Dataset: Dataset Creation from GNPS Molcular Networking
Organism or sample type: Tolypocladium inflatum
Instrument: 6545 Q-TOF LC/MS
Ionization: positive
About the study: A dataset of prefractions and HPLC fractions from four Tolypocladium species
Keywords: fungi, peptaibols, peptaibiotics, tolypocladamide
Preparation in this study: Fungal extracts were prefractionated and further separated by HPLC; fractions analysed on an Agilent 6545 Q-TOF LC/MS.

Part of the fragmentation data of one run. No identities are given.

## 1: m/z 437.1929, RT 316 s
TALL [over 25%]: 161.098 / 356.159 / 437.188
MEDIUM [5 to 25%]: 135.081 / 157.081 / 191.019 / 193.048 / 243.096 / 246.898 / 304.125 / 313.050 / 338.159
SHORT [up to 5%]: 189.104

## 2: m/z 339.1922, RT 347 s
TALL [over 25%]: 69.067 / 80.973 / 81.018 / 81.068 / 115.055 / 139.038 / 143.079 / 145.099 / 160.089 / 168.094 / 180.086
MEDIUM [5 to 25%]: 70.064 / 127.055

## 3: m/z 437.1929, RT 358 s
TALL [over 25%]: 437.192
MEDIUM [5 to 25%]: 181.023
SHORT [up to 5%]: 165.163 / 259.090 / 259.205 / 300.235 / 303.116 / 304.123 / 397.153

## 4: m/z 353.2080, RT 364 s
TALL [over 25%]: 83.085 / 124.988 / 134.103 / 143.084 / 185.095 / 193.100 / 291.106 / 301.115 / 303.123
MEDIUM [5 to 25%]: 260.075 / 309.150

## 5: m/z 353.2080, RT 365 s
TALL [over 25%]: 55.054 / 56.966 / 78.985 / 81.067 / 108.997 / 120.078 / 124.989 / 133.034 / 157.098 / 222.886 / 261.128 / 289.088 / 291.100 / 307.134
MEDIUM [5 to 25%]: 282.169 / 308.138

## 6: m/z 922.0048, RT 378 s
TALL [over 25%]: 922.011
MEDIUM [5 to 25%]: 312.988 / 657.966 / 678.972 / 738.634 / 904.467
SHORT [up to 5%]: 398.283 / 446.272 / 677.976

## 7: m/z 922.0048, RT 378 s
TALL [over 25%]: 184.072 / 677.979 / 789.997 / 921.997
MEDIUM [5 to 25%]: 302.878 / 413.929 / 454.948 / 467.755 / 678.971 / 704.335 / 790.983 / 863.581

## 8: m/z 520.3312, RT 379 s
TALL [over 25%]: 133.085 / 184.072 / 185.076 / 219.209 / 504.300
MEDIUM [5 to 25%]: 133.060 / 177.114 / 221.136 / 239.151 / 264.268 / 265.159 / 434.300 / 477.077 / 485.239 / 503.309
SHORT [up to 5%]: 339.299

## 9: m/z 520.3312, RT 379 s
TALL [over 25%]: 89.060 / 184.072
MEDIUM [5 to 25%]: 90.976 / 149.130 / 194.998 / 375.051 / 434.292
SHORT [up to 5%]: 133.083 / 140.105

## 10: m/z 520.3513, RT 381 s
TALL [over 25%]: 59.048 / 71.084 / 83.086 / 86.096 / 89.058 / 104.108 / 124.996 / 386.913

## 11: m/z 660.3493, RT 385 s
TALL [over 25%]: 660.349
SHORT [up to 5%]: 99.116 / 103.074 / 261.113 / 351.184 / 391.158 / 467.357 / 490.412 / 534.036 / 542.844 / 618.993 / 620.828 / 637.512

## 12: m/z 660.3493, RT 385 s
TALL [over 25%]: 271.116 / 405.185
MEDIUM [5 to 25%]: 112.051 / 119.009 / 141.052 / 145.014 / 145.051 / 166.095 / 173.054 / 174.066 / 184.069 / 212.094 / 272.116 / 273.122 / 327.143 / 381.169 / 395.224 / 396.221 / 424.198 / 425.226 / 455.191 / 643.334

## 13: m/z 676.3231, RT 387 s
TALL [over 25%]: 676.323
MEDIUM [5 to 25%]: 328.220
SHORT [up to 5%]: 247.116 / 291.171 / 308.215 / 350.201 / 354.767 / 359.160 / 451.496 / 503.302 / 559.913 / 581.345

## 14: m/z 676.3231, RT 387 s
TALL [over 25%]: 59.049 / 363.071 / 676.330
MEDIUM [5 to 25%]: 113.061 / 169.064 / 217.195 / 261.165 / 323.183 / 505.265
SHORT [up to 5%]: 408.986 / 637.247

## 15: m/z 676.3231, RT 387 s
TALL [over 25%]: 676.322
SHORT [up to 5%]: 177.110 / 462.170 / 658.914 / 662.485

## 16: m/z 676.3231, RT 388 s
TALL [over 25%]: 58.067 / 89.059 / 133.085 / 184.076 / 251.176 / 447.176 / 676.315
MEDIUM [5 to 25%]: 113.061 / 308.201 / 386.252 / 502.304 / 505.205 / 611.343

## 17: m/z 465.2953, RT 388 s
TALL [over 25%]: 465.295
MEDIUM [5 to 25%]: 64.977 / 98.974 / 133.087 / 221.079 / 325.143 / 421.165
SHORT [up to 5%]: 265.166 / 283.185 / 371.233 / 383.157 / 387.250 / 419.339 / 447.279 / 450.233

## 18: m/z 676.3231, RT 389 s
TALL [over 25%]: 145.064 / 457.257 / 676.332
MEDIUM [5 to 25%]: 70.067 / 117.090 / 141.011 / 199.100
SHORT [up to 5%]: 620.143

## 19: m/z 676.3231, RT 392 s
TALL [over 25%]: 676.323
SHORT [up to 5%]: 450.282 / 459.288 / 574.378 / 588.261 / 656.941 / 659.321 / 659.376 / 660.083

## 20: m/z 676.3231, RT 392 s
TALL [over 25%]: 58.067 / 181.081 / 222.085 / 580.205
MEDIUM [5 to 25%]: 183.026 / 354.120 / 447.198 / 626.355

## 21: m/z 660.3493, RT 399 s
TALL [over 25%]: 660.349
SHORT [up to 5%]: 177.115 / 222.142 / 253.106 / 271.112 / 317.128 / 320.196 / 330.117 / 389.209 / 484.251 / 551.326 / 616.980 / 642.345

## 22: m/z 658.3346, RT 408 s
TALL [over 25%]: 658.334
MEDIUM [5 to 25%]: 271.114
SHORT [up to 5%]: 133.024 / 139.035 / 141.051 / 171.076 / 188.045 / 195.121 / 239.087 / 269.099 / 272.115 / 343.221 / 344.235 / 359.185 / 361.170 / 380.140 / 495.265 / 582.278 / 600.296 / 601.303 / 640.318 / 641.324

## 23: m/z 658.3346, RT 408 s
TALL [over 25%]: 271.114 / 658.333
MEDIUM [5 to 25%]: 103.041 / 141.052 / 147.038 / 149.056 / 161.058 / 217.047 / 233.075 / 250.156 / 253.107 / 263.083 / 348.150 / 353.148 / 356.202 / 361.169 / 363.143 / 399.172 / 468.212 / 616.308 / 628.289 / 640.323

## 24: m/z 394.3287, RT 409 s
TALL [over 25%]: 394.328
SHORT [up to 5%]: 119.085 / 132.045 / 189.162 / 198.126 / 358.240

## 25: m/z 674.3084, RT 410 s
TALL [over 25%]: 674.308
MEDIUM [5 to 25%]: 73.063
SHORT [up to 5%]: 57.034 / 214.198 / 240.195 / 265.257 / 336.183 / 349.173 / 359.160 / 377.158 / 450.238 / 523.274 / 552.354 / 573.403 / 597.312 / 613.447 / 631.805 / 659.480

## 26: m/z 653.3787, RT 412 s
TALL [over 25%]: 400.224 / 482.270 / 501.283 / 528.271 / 529.278 / 602.346
MEDIUM [5 to 25%]: 73.063 / 83.048 / 123.115 / 131.068 / 167.105 / 188.104 / 230.119 / 252.172 / 280.166 / 413.229 / 428.237 / 430.234 / 518.290 / 600.326 / 636.352 / 636.382

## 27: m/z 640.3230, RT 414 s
TALL [over 25%]: 253.103 / 311.108 / 355.224 / 640.321
MEDIUM [5 to 25%]: 89.057 / 141.053 / 188.106 / 189.084 / 225.108 / 271.114 / 356.224 / 484.244 / 485.246 / 624.327
SHORT [up to 5%]: 87.042 / 133.085 / 289.099 / 431.141 / 443.207 / 524.281 / 625.347

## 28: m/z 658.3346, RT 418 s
TALL [over 25%]: 141.052 / 271.114 / 287.109 / 642.338
MEDIUM [5 to 25%]: 89.061 / 107.046 / 173.059 / 184.073 / 225.112 / 251.165 / 272.117 / 288.111 / 405.182 / 643.344 / 658.330
SHORT [up to 5%]: 55.055 / 135.041 / 211.093

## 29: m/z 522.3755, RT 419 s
TALL [over 25%]: 184.073 / 435.309 / 522.375
MEDIUM [5 to 25%]: 419.311 / 436.309
SHORT [up to 5%]: 104.104 / 227.200 / 420.261 / 437.310 / 463.302 / 464.310

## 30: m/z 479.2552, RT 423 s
TALL [over 25%]: 479.255
SHORT [up to 5%]: 62.060 / 80.057 / 199.121 / 216.057 / 238.174 / 341.305 / 371.200 / 377.196 / 382.213 / 420.243 / 465.370

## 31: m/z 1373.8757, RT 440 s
TALL [over 25%]: 571.383 / 589.391 / 693.390 / 778.442 / 779.446 / 906.502 / 931.565 / 1015.613 / 1016.618 / 1017.624 / 1136.700 / 1137.701 / 1138.705 / 1256.759 / 1257.760 / 1258.765
MEDIUM [5 to 25%]: 334.211 / 590.397 / 608.341 / 907.503 / 930.562 / 1019.586

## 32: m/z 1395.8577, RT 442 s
TALL [over 25%]: 1395.857
SHORT [up to 5%]: 467.205 / 577.296 / 926.542 / 1109.869 / 1156.363 / 1267.859 / 1349.953 / 1381.910 / 1389.348 / 1391.318

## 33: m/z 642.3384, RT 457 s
TALL [over 25%]: 642.339
MEDIUM [5 to 25%]: 133.085 / 177.111 / 627.468 / 628.472
SHORT [up to 5%]: 89.060 / 117.090 / 141.111 / 213.214 / 221.136 / 249.159 / 301.273 / 324.160 / 335.277 / 346.297 / 397.243 / 422.307 / 427.232 / 459.278 / 547.434 / 562.348 / 624.323

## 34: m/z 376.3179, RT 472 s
TALL [over 25%]: 376.317
MEDIUM [5 to 25%]: 89.060 / 277.802
SHORT [up to 5%]: 252.178 / 266.174 / 316.837 / 340.024

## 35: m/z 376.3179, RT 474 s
TALL [over 25%]: 57.070 / 165.089
MEDIUM [5 to 25%]: 167.091 / 318.857

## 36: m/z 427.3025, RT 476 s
TALL [over 25%]: 427.301
MEDIUM [5 to 25%]: 70.074 / 133.064 / 184.073
SHORT [up to 5%]: 85.099 / 325.148

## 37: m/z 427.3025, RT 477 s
TALL [over 25%]: 427.303
SHORT [up to 5%]: 89.059 / 149.097 / 228.130 / 271.261 / 324.335

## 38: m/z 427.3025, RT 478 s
TALL [over 25%]: 58.065 / 81.070 / 120.088 / 427.304

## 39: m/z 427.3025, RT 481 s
TALL [over 25%]: 427.302
MEDIUM [5 to 25%]: 161.134 / 305.169
SHORT [up to 5%]: 318.900 / 353.121 / 368.780 / 382.340

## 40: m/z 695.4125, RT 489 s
TALL [over 25%]: 695.410
MEDIUM [5 to 25%]: 72.080 / 177.111
SHORT [up to 5%]: 161.095 / 235.011 / 275.087 / 369.207 / 417.228 / 443.238 / 444.243 / 445.253 / 473.253 / 521.218 / 638.625 / 639.346 / 650.367

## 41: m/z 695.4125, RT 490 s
TALL [over 25%]: 695.409
MEDIUM [5 to 25%]: 213.198 / 222.140 / 283.144 / 397.245
SHORT [up to 5%]: 89.058 / 131.070 / 177.114 / 221.143 / 226.181 / 540.314 / 617.697 / 636.380 / 639.365

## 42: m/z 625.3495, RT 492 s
TALL [over 25%]: 625.349
SHORT [up to 5%]: 103.040 / 126.947 / 226.062 / 477.295

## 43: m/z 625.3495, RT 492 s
TALL [over 25%]: 109.063 / 312.300 / 340.355 / 341.356 / 625.350
MEDIUM [5 to 25%]: 85.099 / 93.070 / 270.278 / 286.182 / 297.690 / 311.295 / 569.315

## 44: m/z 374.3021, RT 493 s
TALL [over 25%]: 374.302
MEDIUM [5 to 25%]: 73.063 / 83.049 / 83.085 / 85.100 / 159.119 / 224.148 / 236.150 / 328.194 / 328.211 / 349.129 / 356.194 / 357.293
SHORT [up to 5%]: 221.132 / 278.208 / 278.254

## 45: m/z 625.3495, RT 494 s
TALL [over 25%]: 625.350
SHORT [up to 5%]: 88.076 / 141.114 / 214.200 / 364.986 / 556.783 / 615.570

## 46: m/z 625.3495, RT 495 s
TALL [over 25%]: 625.348
MEDIUM [5 to 25%]: 341.305
SHORT [up to 5%]: 301.267 / 561.063 / 594.751

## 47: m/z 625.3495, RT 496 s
TALL [over 25%]: 625.349
MEDIUM [5 to 25%]: 88.074 / 141.110 / 341.304
SHORT [up to 5%]: 95.086 / 257.248 / 298.301 / 364.137 / 468.259 / 539.237 / 543.028

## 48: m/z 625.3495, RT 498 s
TALL [over 25%]: 625.349
MEDIUM [5 to 25%]: 621.728
SHORT [up to 5%]: 177.111 / 270.277 / 311.201 / 311.294 / 341.305 / 538.339 / 569.507 / 581.078 / 591.501 / 592.437

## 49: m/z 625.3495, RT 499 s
TALL [over 25%]: 625.348
MEDIUM [5 to 25%]: 69.070 / 141.116 / 213.219
SHORT [up to 5%]: 133.083 / 177.087 / 249.959 / 550.376 / 561.063

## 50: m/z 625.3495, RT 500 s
TALL [over 25%]: 89.059 / 108.091 / 158.090 / 184.072 / 311.291 / 340.355 / 341.359 / 592.240
MEDIUM [5 to 25%]: 57.073 / 102.093 / 270.283 / 392.213 / 463.287 / 515.065 / 533.286 / 569.303 / 625.349

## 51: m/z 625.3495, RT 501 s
TALL [over 25%]: 89.058 / 95.085 / 116.082 / 125.000 / 242.182 / 269.020 / 290.177 / 340.350 / 341.356
MEDIUM [5 to 25%]: 88.077 / 116.105 / 317.203 / 475.405 / 625.346

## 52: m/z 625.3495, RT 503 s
TALL [over 25%]: 625.347
MEDIUM [5 to 25%]: 133.085 / 195.041 / 203.182 / 229.218 / 341.304 / 415.250 / 466.229
SHORT [up to 5%]: 341.882 / 397.243 / 451.361

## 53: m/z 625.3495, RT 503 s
TALL [over 25%]: 83.049 / 89.059 / 95.083 / 312.300 / 340.361 / 341.360
MEDIUM [5 to 25%]: 67.052 / 133.087 / 508.287
SHORT [up to 5%]: 339.188

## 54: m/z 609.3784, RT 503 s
TALL [over 25%]: 609.376
MEDIUM [5 to 25%]: 57.070 / 406.375 / 439.311
SHORT [up to 5%]: 89.058 / 175.095 / 438.066

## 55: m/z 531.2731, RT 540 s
TALL [over 25%]: 119.085
MEDIUM [5 to 25%]: 120.089 / 133.065

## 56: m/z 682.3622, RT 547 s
TALL [over 25%]: 393.082 / 469.116 / 525.179 / 526.180 / 581.242 / 637.305
MEDIUM [5 to 25%]: 118.121 / 132.092 / 133.094 / 184.072 / 189.127 / 194.989 / 217.191 / 222.124 / 227.046 / 260.996 / 339.253 / 394.085 / 397.174 / 582.244 / 638.311 / 639.397

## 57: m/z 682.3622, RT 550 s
TALL [over 25%]: 393.084 / 581.240
MEDIUM [5 to 25%]: 58.064 / 125.100 / 148.119 / 231.074 / 240.049 / 251.178 / 295.108 / 337.025 / 525.179 / 526.180 / 531.256 / 582.247 / 606.269 / 609.339 / 638.302 / 639.314 / 682.366
SHORT [up to 5%]: 181.025

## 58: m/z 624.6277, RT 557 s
TALL [over 25%]: 624.626
MEDIUM [5 to 25%]: 184.074 / 270.280 / 282.047 / 338.331 / 340.356 / 361.271 / 415.273 / 482.792 / 553.403 / 562.365
SHORT [up to 5%]: 130.058 / 157.098 / 311.290 / 312.296 / 314.269 / 341.361 / 523.409 / 553.453 / 562.480 / 581.109

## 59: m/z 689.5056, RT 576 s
TALL [over 25%]: 689.505
MEDIUM [5 to 25%]: 198.186 / 403.290
SHORT [up to 5%]: 238.169 / 299.195 / 329.240 / 404.292 / 452.290 / 506.393 / 525.269 / 549.473 / 561.302 / 599.128 / 631.279 / 631.360 / 683.452 / 684.428

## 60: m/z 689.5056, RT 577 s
TALL [over 25%]: 689.505
MEDIUM [5 to 25%]: 89.061 / 403.289 / 404.299 / 572.832
SHORT [up to 5%]: 243.226 / 283.179 / 311.211 / 403.996 / 451.239 / 505.283 / 571.408 / 573.408 / 598.103 / 605.613 / 627.389 / 686.727

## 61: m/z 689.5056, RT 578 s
TALL [over 25%]: 689.507
SHORT [up to 5%]: 185.095 / 377.054 / 403.285 / 549.485 / 571.375 / 572.305 / 617.369 / 626.512 / 668.390

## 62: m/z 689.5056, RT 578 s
TALL [over 25%]: 403.293 / 404.292 / 405.298 / 689.509
MEDIUM [5 to 25%]: 85.100 / 123.115 / 179.139 / 184.073 / 243.177 / 270.283 / 330.263 / 389.271 / 423.202 / 483.376 / 672.474
SHORT [up to 5%]: 375.188 / 577.363

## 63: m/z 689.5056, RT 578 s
TALL [over 25%]: 57.070 / 69.068 / 86.098 / 93.071 / 121.063 / 253.195 / 317.082 / 403.295 / 665.379
MEDIUM [5 to 25%]: 136.038 / 183.060 / 367.220 / 549.248
